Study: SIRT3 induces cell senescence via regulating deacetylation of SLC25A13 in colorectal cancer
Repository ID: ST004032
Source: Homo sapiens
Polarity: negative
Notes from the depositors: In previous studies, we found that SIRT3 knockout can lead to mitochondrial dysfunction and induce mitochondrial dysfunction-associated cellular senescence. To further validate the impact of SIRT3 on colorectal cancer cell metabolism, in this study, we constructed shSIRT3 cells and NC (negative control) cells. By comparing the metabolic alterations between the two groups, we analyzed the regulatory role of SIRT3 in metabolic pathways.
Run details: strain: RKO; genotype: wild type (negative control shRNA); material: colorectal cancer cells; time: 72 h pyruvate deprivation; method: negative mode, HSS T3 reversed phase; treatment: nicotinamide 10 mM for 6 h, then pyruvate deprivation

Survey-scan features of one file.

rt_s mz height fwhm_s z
62 404.732 3.9e5 7 -
62 96.998 3.9e5 5 -
62 474.784 3.9e5 6 -
62 326.987 3.8e5 9 -
62 214.950 3.8e5 4 -
62 371.001 3.6e5 11 -
62 187.071 3.5e5 9 -
62 302.064 3.4e5 7 -
62 241.010 3.2e5 12 -
62 251.988 3.1e5 6 -
62 344.870 3.0e5 5 -
63 336.049 9.5e5 10 -
63 129.017 7.9e5 35 -
63 416.826 6.4e5 4 -
63 352.860 4.9e5 10 -
63 344.776 4.8e5 7 -
63 330.752 4.4e5 4 -
63 176.008 4.3e5 8 -
63 448.714 4.1e5 4 -
63 446.716 3.8e5 10 -
63 292.857 3.6e5 9 -
63 272.006 3.6e5 6 -
63 386.714 3.5e5 11 -
63 175.987 3.1e5 9 -
63 80.915 3.0e5 5 -
63 375.886 2.8e5 11 -
63 303.000 2.8e5 6 -
63 506.719 2.8e5 12 -
63 406.928 2.6e5 5 -
63 220.031 2.6e5 7 -
63 261.025 2.5e5 4 -
64 172.841 1.1e6 17 -
64 508.716 6.3e5 10 -
64 155.864 4.7e5 12 -
64 324.880 4.6e5 13 -
64 301.051 4.5e5 10 -
64 347.823 4.4e5 9 -
64 410.818 4.3e5 10 -
64 296.820 3.9e5 6 -
64 510.713 3.5e5 9 -
64 354.778 3.2e5 11 -
64 360.003 3.1e5 5 -
64 470.695 2.8e5 5 -
64 214.835 2.7e5 8 -
64 258.872 2.6e5 13 -
64 209.807 2.6e5 8 -
64 468.776 2.6e5 6 -
64 286.032 2.4e5 7 -
64 78.934 2.2e5 6 -
64 411.019 2.0e5 5 -
65 242.943 1.2e6 13 -
65 273.001 1.1e6 10 1
65 273.873 9.5e5 12 -
65 153.867 8.9e5 12 -
65 328.079 8.7e5 6 -
65 84.949 7.6e5 9 -
65 424.902 6.7e5 11 -
65 275.016 6.6e5 14 -
65 244.940 5.8e5 9 -
65 261.804 5.5e5 16 -
65 266.922 5.4e5 13 -
65 345.826 5.2e5 8 -
65 498.938 4.3e5 7 -
65 334.793 4.0e5 9 -
65 406.776 3.9e5 8 -
65 472.740 3.7e5 11 -
65 466.732 3.4e5 10 -
66 282.961 8.6e5 12 -
66 96.971 6.9e5 9 -
66 322.883 4.8e5 10 -
66 309.849 3.7e5 7 -
66 477.964 3.2e5 5 -
66 470.743 2.9e5 11 -
66 437.886 2.8e5 7 -
66 504.675 2.2e5 9 -
67 326.925 1.7e6 12 -
67 132.866 1.7e6 18 -
67 264.925 1.5e6 14 -
67 174.838 1.3e6 14 -
67 134.863 8.1e5 9 -
67 203.797 6.8e5 23 -
67 275.869 4.5e5 8 -
67 261.071 4.4e5 18 -
67 294.982 3.9e5 7 -
67 384.716 3.6e5 13 -
67 476.782 3.0e5 6 -
67 380.842 2.8e5 7 -
67 393.831 2.7e5 6 -
67 163.838 2.5e5 9 -
67 392.959 2.5e5 6 -
67 222.841 2.3e5 22 -
67 402.920 8.5e5 11 -
67 384.884 7.0e5 12 -
67 446.884 4.9e5 9 -
67 176.835 4.3e5 13 -
67 442.842 4.2e5 10 -
67 197.797 4.1e5 13 -
67 154.973 3.6e5 11 -
67 192.989 3.0e5 10 -
67 384.909 2.2e5 12 -
67 199.018 2.1e5 7 -
67 311.847 2.0e5 7 -
68 162.841 7.6e5 20 -
68 164.838 7.0e5 19 -
68 136.861 4.1e5 12 -
68 570.716 2.8e5 10 -
68 188.864 2.3e5 6 -
68 522.878 2.2e5 6 -
68 506.672 1.6e5 7 -
69 96.965 7.8e5 7 -
69 216.003 2.8e5 8 -
69 319.810 2.4e5 8 -
69 254.990 1.9e5 9 -
70 286.933 6.9e5 14 -
70 224.932 5.5e5 14 -
70 134.863 5.5e5 5 -
70 135.028 2.7e5 6 -
70 406.891 2.6e5 7 -
70 444.719 2.0e5 7 -
70 342.732 1.9e5 11 -
70 134.949 1.6e5 5 -
71 330.959 5.5e5 36 -
71 179.840 3.8e5 26 -
71 366.873 2.4e5 12 -
71 313.079 2.2e5 7 -
71 216.918 1.9e5 23 -
71 197.896 1.9e5 13 -
71 341.792 1.7e5 9 -
72 480.927 3.5e5 21 -
72 328.057 3.2e5 26 -
72 188.955 2.7e5 17 -
72 181.837 2.1e5 13 -
72 145.060 1.6e5 6 -
73 458.946 6.0e5 24 -
73 197.797 4.5e5 19 -
73 161.840 3.4e5 26 -
73 246.914 2.8e5 17 -
73 402.009 2.1e5 11 -
73 202.801 1.7e5 16 -
74 166.833 2.4e5 7 -
74 226.929 2.3e5 9 -
74 339.747 2.2e5 10 -
74 436.964 2.1e5 14 -
74 420.925 1.8e5 11 -
74 304.873 1.7e5 12 -
75 105.017 1.9e6 10 -
75 221.833 6.0e5 30 -
75 297.075 2.7e5 10 -
75 195.800 2.6e5 7 -
75 132.965 1.9e5 5 -
75 156.028 1.9e5 21 -
75 137.034 1.5e5 8 -
76 101.022 1.5e6 10 -
76 264.951 2.1e5 8 -
76 182.021 2.0e5 16 -
77 118.997 5.7e5 21 -
77 223.830 4.3e5 25 -
77 465.698 3.8e5 10 -
77 103.002 2.6e5 8 -
77 175.023 1.7e5 7 -
77 473.704 1.6e5 7 -
78 418.928 5.0e5 27 -
78 283.901 2.2e5 11 -
78 114.054 1.8e5 21 -
79 221.901 3.1e5 20 -
79 465.717 2.9e5 9 -
79 469.692 2.8e5 9 -
79 250.927 1.7e5 9 -
79 427.875 1.7e5 16 -
79 463.701 1.5e5 6 -
80 190.971 1.6e6 10 -
80 469.710 6.8e5 11 -
80 192.968 6.4e5 10 -
80 467.713 5.5e5 9 -
80 467.695 4.3e5 9 -
80 248.930 2.9e5 13 -
80 230.990 2.6e5 11 -
80 441.679 2.0e5 7 -
80 115.013 1.6e5 24 -
80 126.879 1.5e5 10 -
81 101.022 1.8e6 15 -
81 164.955 9.2e5 18 -
81 212.953 7.3e5 10 -
81 217.864 6.7e5 13 -
81 225.896 5.5e5 9 -
81 471.707 4.7e5 10 -
81 399.008 4.0e5 26 -
81 257.878 3.7e5 10 -
81 170.869 3.0e5 10 -
81 208.945 2.6e5 13 -
81 361.973 2.5e5 9 -
81 390.980 1.9e5 21 -
81 302.048 1.9e5 6 -
81 76.010 1.7e5 15 -
81 223.898 1.5e5 13 -
82 209.832 1.1e6 22 -
82 215.867 8.4e5 13 -
82 90.026 6.7e5 14 -
82 177.843 4.5e5 24 -
82 280.102 4.1e5 11 -
